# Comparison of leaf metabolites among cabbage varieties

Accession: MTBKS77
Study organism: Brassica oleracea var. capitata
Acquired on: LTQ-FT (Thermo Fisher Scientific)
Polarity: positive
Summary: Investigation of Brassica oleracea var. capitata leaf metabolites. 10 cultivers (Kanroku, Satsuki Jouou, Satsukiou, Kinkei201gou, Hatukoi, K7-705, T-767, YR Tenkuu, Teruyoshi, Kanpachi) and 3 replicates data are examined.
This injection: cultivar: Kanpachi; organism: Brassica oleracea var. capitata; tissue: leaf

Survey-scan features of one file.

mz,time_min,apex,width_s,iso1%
312.998,2.72,3.5e4,17,-
609.229,2.72,1.7e4,26,-
818.398,2.72,1.5e4,10,37
570.827,2.72,1.4e4,21,-
829.390,2.72,1.4e4,22,59
821.909,2.72,1.3e4,163,-
376.043,2.72,1.1e4,26,-
1217.519,2.72,1.1e4,15,80
1081.223,2.72,1.1e4,20,-
1335.872,2.72,1.1e4,325,-
810.475,2.72,9.4e3,24,-
611.300,2.72,8.2e3,29,-
1220.566,2.72,7.3e3,10,-
810.305,2.72,6.8e3,9,-
818.878,2.72,6.1e3,20,-
1361.326,2.72,6.0e3,32,-
1115.020,2.72,4.6e3,9,101
380.043,2.72,2.8e3,14,-
1218.613,2.72,2.8e3,20,-
236.182,2.75,8.6e3,9,-
1125.758,2.79,3.7e3,14,-
810.287,2.79,3.2e3,9,-
810.978,2.82,6.9e3,38,-
1361.212,2.82,6.7e3,30,-
1103.744,2.82,4.5e3,26,-
844.461,2.82,4.5e3,20,-
378.025,2.87,7.9e3,24,-
376.047,2.87,4.8e3,29,-
810.787,2.87,4.6e3,22,-
1114.485,2.87,4.1e3,14,-
235.176,2.90,3.3e4,62,-
1101.616,2.90,2.5e4,18,58
311.992,2.90,2.4e4,12,-
311.988,2.90,1.8e4,15,-
1080.555,2.90,1.6e4,14,-
657.266,2.90,1.4e4,18,-
1217.467,2.90,9.1e3,14,-
1102.775,2.90,7.0e3,26,-
625.253,2.90,6.9e3,8,-
1118.724,2.92,4.4e4,39,-
